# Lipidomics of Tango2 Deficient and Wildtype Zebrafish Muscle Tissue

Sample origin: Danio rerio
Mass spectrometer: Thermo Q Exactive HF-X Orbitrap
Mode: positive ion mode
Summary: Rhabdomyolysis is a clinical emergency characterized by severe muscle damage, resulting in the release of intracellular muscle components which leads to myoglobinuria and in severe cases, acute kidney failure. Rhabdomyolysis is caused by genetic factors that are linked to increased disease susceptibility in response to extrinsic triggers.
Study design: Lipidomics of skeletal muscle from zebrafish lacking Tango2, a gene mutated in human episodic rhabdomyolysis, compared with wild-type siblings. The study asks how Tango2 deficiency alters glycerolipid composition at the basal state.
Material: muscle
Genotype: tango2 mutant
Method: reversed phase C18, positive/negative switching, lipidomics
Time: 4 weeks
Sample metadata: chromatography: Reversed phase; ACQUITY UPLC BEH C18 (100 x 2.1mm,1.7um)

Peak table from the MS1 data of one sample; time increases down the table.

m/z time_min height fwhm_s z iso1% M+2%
1520.165 10.69 1.5e9 7 1 94 48
1546.181 10.69 3.0e8 9 1 94 46
550.629 10.75 2.0e8 7 1 39 9
782.568 10.75 1.2e8 9 1 51 -
520.509 10.75 7.2e7 7 1 33 -
264.269 10.75 3.2e7 7 1 18 -
766.594 10.75 3.0e7 8 1 47 -
798.539 10.75 2.4e7 8 1 60 23
744.591 10.75 2.4e7 8 - - -
812.617 10.78 6.0e8 8 1 51 15
731.607 10.78 1.1e8 7 1 33 -
750.544 10.78 9.0e7 8 1 47 -
780.554 10.78 3.5e7 7 1 49 -
818.606 10.78 3.2e7 7 1 55 -
706.574 10.78 3.0e7 7 1 41 12
645.546 10.80 3.4e7 8 1 42 9
671.561 10.80 3.3e7 8 1 48 15
786.602 10.82 5.0e9 8 1 49 14
808.584 10.82 1.8e8 8 1 50 -
848.617 10.82 1.7e8 7 1 54 17
1572.197 10.82 1.4e8 7 1 99 53
617.514 10.82 6.8e7 8 1 48 10
634.541 10.82 6.7e7 7 1 44 11
335.258 10.82 5.9e7 7 1 24 -
599.504 10.82 5.4e7 8 1 42 10
639.497 10.82 4.2e7 7 1 35 -
824.557 10.82 3.6e7 8 1 47 17
591.499 10.82 3.5e7 7 1 34 -
792.609 10.82 3.4e7 5 1 41 -
608.526 10.82 3.3e7 7 1 55 17
573.488 10.82 2.9e7 8 1 45 -
613.481 10.82 2.4e7 7 1 38 -
339.290 10.84 4.4e7 8 1 18 -
964.679 10.84 2.6e7 7 1 77 26
794.569 10.86 4.9e7 8 1 45 -
653.551 10.86 3.1e7 9 1 50 -
1534.182 10.86 2.9e7 11 1 94 36
748.586 10.89 9.6e8 7 1 47 12
768.555 10.89 3.6e8 7 1 49 18
627.535 10.89 2.3e8 7 1 43 10
718.539 10.89 1.2e8 8 1 41 13
577.520 10.89 1.1e8 8 1 43 9
1537.101 10.89 2.6e7 7 1 59 29
820.622 10.91 4.4e8 7 1 52 16
862.633 10.91 1.6e8 7 1 56 -
808.623 10.91 3.9e7 7 1 41 -
774.602 10.93 2.3e9 15 1 49 13
796.622 10.93 6.3e7 7 1 48 13
802.629 10.93 4.5e7 11 1 46 14
1549.201 10.93 3.2e7 5 1 49 -
658.541 10.93 3.2e7 8 1 45 12
641.515 10.93 2.7e7 8 1 44 -
836.617 10.95 1.7e9 7 1 52 17
858.599 10.95 5.3e7 7 1 50 19
537.536 10.95 4.3e7 12 1 38 7
842.628 10.95 2.8e7 8 1 58 21
1610.214 10.95 2.8e7 7 1 104 62
990.696 10.98 4.5e8 7 1 65 22
776.560 11.00 3.7e8 7 1 49 -
635.541 11.00 3.9e7 8 1 46 -
798.542 11.00 2.9e7 7 1 46 -
744.555 11.02 1.5e8 15 1 47 -
603.535 11.02 1.3e8 16 1 43 -
806.570 11.02 5.3e7 9 1 48 -
824.617 11.04 4.3e7 7 1 52 -
718.575 11.04 3.1e7 7 1 44 -
744.591 11.06 1.6e8 7 1 45 -
797.586 11.06 3.9e7 21 - - -
778.575 11.13 1.1e8 7 1 53 12
888.649 11.13 7.3e7 8 1 59 26
637.556 11.13 4.3e7 7 1 52 11
745.624 11.13 3.7e7 7 - - -
822.639 11.13 3.5e7 7 1 53 10
746.607 11.15 6.1e8 7 1 47 10
794.571 11.15 5.6e8 7 1 50 19
653.551 11.15 3.4e8 7 1 46 12
720.591 11.15 2.0e8 7 1 43 11
796.622 11.15 9.4e7 7 1 50 14
1588.134 11.15 4.1e7 5 1 101 61
816.553 11.15 4.0e7 7 1 47 18
800.617 11.17 2.3e8 8 1 48 -
862.633 11.17 1.8e8 7 1 56 26
770.570 11.17 6.4e7 8 1 45 -
838.633 11.20 1.4e8 7 1 52 16
629.551 11.20 2.6e7 7 1 45 9
752.561 11.24 4.7e7 7 1 47 12
772.622 11.28 4.8e7 16 - - -
856.644 11.31 6.6e7 7 1 52 16
850.633 11.31 4.2e7 8 1 54 18
615.497 11.33 2.7e7 8 1 39 -
641.512 11.33 2.6e7 7 1 44 -
814.633 11.35 4.5e8 12 1 52 -
575.504 11.35 3.9e7 8 1 40 -
601.519 11.35 3.8e7 8 1 41 -
337.274 11.35 3.3e7 7 1 22 -
820.586 11.35 3.1e7 5 1 48 -
762.601 11.37 1.9e9 7 1 47 12
784.584 11.37 6.9e7 8 1 49 -
796.585 11.37 2.6e7 7 1 47 -
788.617 11.40 6.4e9 8 1 50 14
1576.227 11.40 3.7e8 5 1 99 51
1550.211 11.40 2.2e8 5 1 93 48
810.599 11.40 1.9e8 9 1 45 15
822.638 11.40 1.0e8 8 1 53 14
826.573 11.40 4.8e7 9 1 54 20
1524.195 11.40 3.5e7 7 1 95 45
1602.242 11.40 3.1e7 7 1 94 48
785.654 11.42 1.4e8 8 1 53 13
794.624 11.42 4.1e7 11 1 54 -
992.711 11.46 1.7e8 7 1 68 21
840.649 11.46 9.4e7 9 1 52 16
816.642 11.46 6.5e7 13 1 36 9
385.274 11.46 3.8e7 7 1 29 -
759.639 11.49 3.3e8 7 1 46 11
811.670 11.49 1.3e8 7 1 53 14
814.596 11.49 1.3e8 7 1 52 14
673.577 11.49 8.3e7 7 1 47 12
876.649 11.49 3.6e7 7 1 57 17
778.576 11.51 9.5e7 7 1 48 -
548.541 11.51 6.4e7 5 1 36 9
1040.709 11.55 5.1e7 7 1 74 24
641.512 11.55 4.8e7 7 1 42 10
636.557 11.55 3.2e7 7 1 59 17
601.520 11.55 3.2e7 7 1 41 -
619.530 11.55 3.0e7 7 1 41 -
1018.728 11.58 2.0e9 7 1 69 25
570.548 11.58 2.7e8 5 1 39 9
610.540 11.58 1.9e8 7 1 40 9
346.333 11.58 1.3e8 5 1 23 3
299.258 11.58 9.4e7 5 1 21 -
605.584 11.58 9.0e7 5 1 43 9
594.567 11.58 2.5e7 7 1 40 -
626.514 11.58 2.5e7 7 - - -
746.570 11.60 1.9e8 7 1 46 -
605.551 11.60 1.9e8 8 1 42 10
776.617 11.60 1.5e8 8 1 48 14
864.649 11.62 3.6e7 8 1 61 -
799.670 11.62 2.8e7 14 1 52 14
686.573 11.64 6.1e7 7 1 49 12
823.670 11.64 5.9e7 7 1 49 16
341.305 11.64 3.8e7 11 1 23 -
691.528 11.67 7.2e7 7 1 48 13
669.546 11.67 4.7e7 7 1 47 12
774.658 11.69 5.1e7 7 1 27 -
565.568 11.71 1.2e8 9 1 40 9
797.655 11.71 3.8e7 7 1 53 -
310.311 11.71 3.2e7 8 1 19 -
282.280 11.71 2.9e7 11 1 19 -
802.634 11.73 1.8e8 9 1 49 15
916.681 11.75 3.2e7 7 1 62 -
773.655 11.82 1.1e8 15 - - -
890.666 11.82 3.0e7 7 1 57 -
774.638 11.85 1.2e8 5 1 47 12
798.602 11.85 4.3e7 7 1 49 15
667.529 11.89 7.1e7 7 1 45 11
662.573 11.89 4.3e7 5 1 41 10
645.547 11.89 3.9e7 5 1 44 11
341.306 11.89 3.3e7 7 1 24 -
603.536 11.91 4.5e7 15 1 43 -
577.520 11.94 6.9e7 10 1 40 8
617.513 11.94 5.9e7 8 1 41 8
339.290 11.94 5.8e7 8 1 22 -
313.274 11.94 3.3e7 8 1 21 -
643.528 11.94 3.2e7 14 1 45 -
730.576 11.96 2.5e7 8 1 48 11
842.665 12.00 1.3e8 8 1 53 16
816.649 12.03 3.9e8 8 1 50 14
790.633 12.03 2.3e8 7 1 50 14
811.670 12.03 2.7e7 7 1 48 -
1020.743 12.05 2.2e8 7 1 68 25
670.635 12.05 3.4e7 11 1 42 10
854.670 12.05 2.5e7 7 1 51 -
813.686 12.07 4.5e8 7 1 52 14
868.680 12.07 8.8e7 8 1 58 17
835.667 12.07 2.8e7 7 1 53 16
967.881 12.09 3.5e7 8 1 70 24
1046.759 12.12 6.7e7 7 1 72 27
787.670 12.14 4.2e8 5 1 51 13
576.572 12.16 5.9e7 7 1 39 9
647.562 12.30 4.8e7 6 1 46 10
804.649 12.32 4.1e7 7 1 48 43
830.665 12.32 3.7e7 10 1 53 -
825.687 12.32 2.9e7 7 1 51 -
815.702 12.32 2.6e7 7 1 56 16
868.685 12.34 2.4e7 14 1 51 -
593.599 12.39 6.1e7 8 1 42 9
918.696 12.39 2.6e7 7 1 59 -
801.686 12.44 1.8e8 7 1 50 13
967.882 12.46 3.1e7 8 1 69 28
860.678 12.50 6.1e7 7 1 62 19
886.693 12.53 8.2e7 7 1 62 21
870.696 12.55 1.7e8 7 1 55 16
605.551 12.55 2.7e7 9 1 41 9
818.665 12.59 7.1e7 7 1 49 20
844.681 12.62 2.1e8 7 1 55 16
841.717 12.66 3.4e7 7 1 56 16
630.619 12.71 6.0e7 7 1 48 -
912.709 12.71 2.8e7 7 1 71 24
654.639 12.71 2.4e7 7 1 43 12
815.701 12.73 2.5e8 7 1 53 15
862.693 12.73 6.9e7 7 1 61 19
604.604 12.77 6.3e7 7 1 43 9
888.709 12.86 3.6e8 7 1 64 21
893.664 12.86 7.3e7 7 1 61 21
593.457 12.86 5.1e7 7 1 42 -
595.473 12.86 4.3e7 7 1 45 -
871.682 12.86 4.2e7 5 1 63 19
858.696 12.86 4.1e7 7 1 50 16
909.638 12.86 3.4e7 7 1 67 25
836.678 12.86 2.8e7 8 - - -
832.680 12.86 2.5e7 7 1 50 64
914.725 13.02 9.7e7 10 1 67 22
618.619 13.05 2.9e7 7 1 44 11
898.729 13.07 4.7e7 7 1 57 17
964.741 13.07 2.5e7 9 1 73 -
1014.756 13.09 3.6e7 8 1 78 29
846.696 13.11 4.7e7 7 1 53 -
872.711 13.13 2.2e8 7 1 66 -
890.724 13.16 7.3e8 7 1 63 20
595.473 13.16 2.3e8 5 1 41 -
895.679 13.16 1.2e8 7 1 60 21
911.653 13.16 5.2e7 8 1 60 26
946.750 13.16 2.6e7 8 1 68 21
990.756 13.22 3.5e7 10 1 67 -
1040.772 13.25 3.3e7 5 1 75 29
940.740 13.27 4.9e7 12 1 67 -
632.635 13.29 7.0e7 7 1 46 11
852.709 13.31 9.6e7 7 1 59 18
864.709 13.36 2.3e8 7 1 60 -
838.693 13.36 1.3e8 5 1 59 -
599.504 13.36 5.6e7 7 1 44 10
869.664 13.36 4.4e7 7 1 56 -
573.488 13.36 4.0e7 7 1 38 -
843.648 13.36 2.7e7 5 1 53 -
565.426 13.36 2.7e7 5 1 41 -
886.727 13.36 2.7e7 8 1 63 -
916.740 13.38 1.2e8 15 1 64 -
966.756 13.43 1.1e8 7 1 67 25
878.724 13.43 5.2e7 17 1 65 -
571.472 13.47 8.5e7 9 1 41 -
545.457 13.47 2.7e7 12 1 36 -
595.472 13.49 1.0e8 12 1 42 -
597.488 13.52 1.5e8 13 1 43 -
840.708 13.54 1.7e8 12 1 57 19
567.441 13.54 3.2e7 7 1 47 -
814.693 13.54 3.0e7 16 1 55 -
845.663 13.54 2.7e7 12 1 60 -
942.755 13.56 1.1e8 12 1 68 -
992.771 13.58 1.6e8 5 1 69 26
900.743 13.58 6.6e7 7 1 64 -
647.504 13.58 2.7e7 7 1 45 -
854.724 13.60 1.8e8 11 1 59 21
559.472 13.60 4.6e7 9 1 38 -
859.679 13.60 2.8e7 12 1 64 -
892.740 13.65 9.6e8 8 1 64 22
866.724 13.65 5.4e8 7 1 62 -
593.457 13.65 1.2e8 7 1 46 -
897.695 13.65 1.2e8 15 1 64 22
875.713 13.65 1.1e8 7 1 64 21
871.679 13.65 7.2e7 17 1 57 -
849.697 13.65 6.5e7 7 1 64 19
913.669 13.65 4.7e7 9 1 61 30
828.708 13.65 3.0e7 20 1 57 -
948.765 13.65 2.5e7 9 1 65 23
887.654 13.67 2.7e7 8 - - -
880.740 13.70 1.8e8 12 - - -
585.488 13.70 3.3e7 12 1 43 -
885.695 13.70 2.4e7 12 - - -
918.755 13.78 4.3e8 8 1 65 -
881.744 13.78 1.1e8 12 - - -
816.708 13.78 8.1e7 12 1 58 18
923.710 13.78 5.9e7 8 1 61 -
790.693 13.78 2.5e7 8 1 54 17
968.771 13.81 1.1e8 8 1 71 -
619.472 13.81 2.9e7 7 1 44 -
545.457 13.81 2.5e7 12 1 42 -
942.755 13.83 1.5e8 7 1 66 -
547.473 13.83 3.3e7 11 1 38 -
847.679 13.83 2.9e7 11 1 59 -
842.724 13.85 2.1e8 13 1 58 -
597.488 13.87 1.3e8 12 1 39 -
569.457 13.87 3.7e7 8 1 44 -
894.755 13.90 2.4e9 7 1 63 20
599.504 13.90 5.2e8 7 1 42 -
944.770 13.90 3.6e8 8 1 68 -
877.728 13.90 2.8e8 7 1 68 22
899.710 13.90 2.0e8 8 1 62 23
915.684 13.90 6.9e7 8 1 68 27
883.735 13.90 3.5e7 7 1 70 18
804.708 13.90 3.4e7 11 1 52 18
950.781 13.90 3.2e7 11 1 67 21
927.742 13.90 3.2e7 8 1 58 26
647.503 13.90 2.8e7 8 1 45 -
949.726 13.90 2.8e7 9 1 68 -
868.739 13.92 1.2e9 8 1 62 19
595.472 13.92 3.9e8 7 1 41 -
573.488 13.92 3.2e8 8 1 39 -
851.713 13.92 1.6e8 8 1 65 20
873.694 13.92 1.0e8 12 1 59 -
889.669 13.92 3.8e7 12 1 56 20
559.472 13.94 2.4e7 17 - - -
968.771 13.96 2.0e8 7 1 64 -
994.786 13.96 1.2e8 8 1 77 -
863.692 13.96 1.1e8 7 1 65 18
906.755 13.96 6.3e7 15 1 65 -
830.724 13.98 9.4e7 17 1 55 -
882.756 14.05 3.1e8 12 1 63 21
587.504 14.05 6.8e7 11 1 44 -
887.711 14.05 4.2e7 11 1 61 26
865.730 14.05 3.8e7 9 - - -
861.695 14.05 2.9e7 12 1 65 -
561.488 14.05 2.7e7 15 1 42 -
856.740 14.07 2.3e8 13 1 56 -
932.771 14.07 4.2e7 12 1 65 -
970.787 14.12 9.0e7 8 - - -
792.708 14.12 4.8e7 11 1 52 17
925.726 14.12 4.4e7 13 1 65 -
621.488 14.12 3.4e7 16 1 49 -
819.792 14.14 4.5e7 5 1 53 15
563.551 14.14 2.5e7 5 1 43 -
547.473 14.16 5.8e7 8 1 39 -
844.740 14.18 9.2e8 7 1 59 18
571.472 14.18 2.2e8 7 1 41 -
818.724 14.18 2.2e8 9 1 57 18
549.488 14.18 1.3e8 7 1 37 9
545.457 14.18 9.0e7 7 1 37 -
849.695 14.18 8.8e7 8 1 63 -
827.713 14.18 6.7e7 7 1 56 18
865.669 14.18 2.9e7 8 1 59 23
599.504 14.21 4.9e8 9 1 43 -
891.685 14.21 4.1e7 12 1 59 23
523.473 14.21 3.7e7 8 1 42 -
896.771 14.23 2.0e9 11 1 62 21
870.755 14.23 1.5e9 9 1 60 20
597.488 14.23 3.6e8 7 1 41 -
601.519 14.23 2.8e8 11 1 40 -
573.488 14.23 2.4e8 13 1 41 -
575.504 14.23 2.2e8 12 1 39 -
879.744 14.23 2.0e8 12 1 65 21
901.726 14.23 1.6e8 12 1 60 -
853.729 14.23 1.5e8 9 1 61 20
875.710 14.23 1.1e8 12 1 62 -
908.771 14.23 7.2e7 25 1 67 26
917.700 14.23 5.4e7 13 1 65 27
952.798 14.23 2.9e7 13 1 66 23
946.786 14.25 4.2e8 8 1 68 -
929.758 14.25 3.2e7 9 1 74 -
951.742 14.25 2.9e7 9 1 68 -
649.519 14.25 2.4e7 9 1 54 -
920.771 14.27 5.5e8 7 1 64 -
623.504 14.27 6.9e7 8 1 43 -
971.790 14.27 6.4e7 7 1 90 -
647.504 14.27 4.2e7 8 1 48 -
627.535 14.30 3.4e7 8 1 43 -
858.756 14.32 6.0e8 11 1 61 20
832.740 14.32 3.9e8 7 1 58 17
559.473 14.32 1.2e8 8 1 39 -
563.504 14.32 8.0e7 11 1 42 9
537.488 14.32 5.8e7 7 1 36 7
863.711 14.32 5.4e7 12 1 67 -
841.729 14.32 4.2e7 11 1 73 -
837.695 14.32 3.7e7 7 1 57 -
815.713 14.32 2.5e7 7 1 52 -
595.473 14.34 6.5e7 8 1 43 -
806.724 14.34 3.6e7 15 1 55 -
561.488 14.34 3.0e7 15 1 34 -
884.771 14.38 4.3e8 11 1 62 20
585.488 14.38 8.3e7 11 1 40 -
996.803 14.38 6.8e7 7 1 71 -
589.520 14.38 6.2e7 11 1 41 -
934.787 14.38 5.8e7 12 1 68 -
587.504 14.38 4.9e7 15 1 41 -
889.726 14.38 4.4e7 11 1 63 26
867.745 14.38 4.0e7 11 - - -
651.535 14.38 2.5e7 8 1 37 -
910.787 14.43 6.2e7 29 1 66 -
794.724 14.47 6.7e7 8 1 55 17
521.457 14.47 3.0e7 8 1 37 -
927.741 14.47 3.0e7 27 1 64 -
549.488 14.50 1.2e8 8 1 39 -
851.711 14.50 6.0e7 13 1 62 -
768.708 14.50 3.1e7 7 1 51 16
820.740 14.52 1.9e8 9 1 60 20
547.473 14.52 7.9e7 7 1 42 -
847.822 14.52 6.3e7 7 1 58 18
523.473 14.52 5.8e7 8 1 35 11
591.583 14.52 2.7e7 7 1 39 -
601.519 14.54 3.3e8 9 1 42 -
575.504 14.54 2.9e8 9 1 40 -
954.812 14.54 2.6e7 11 1 73 26
898.787 14.56 2.6e9 9 1 64 21
603.535 14.56 3.0e8 9 1 45 -
881.760 14.56 2.1e8 9 1 66 -
903.742 14.56 1.8e8 9 1 58 29
919.716 14.56 5.0e7 11 1 73 29
872.771 14.59 2.7e9 8 1 61 20
599.504 14.59 1.1e9 8 1 43 -
855.744 14.59 1.9e8 8 1 67 21
877.726 14.59 1.6e8 9 1 57 -
893.700 14.59 5.0e7 11 1 64 29
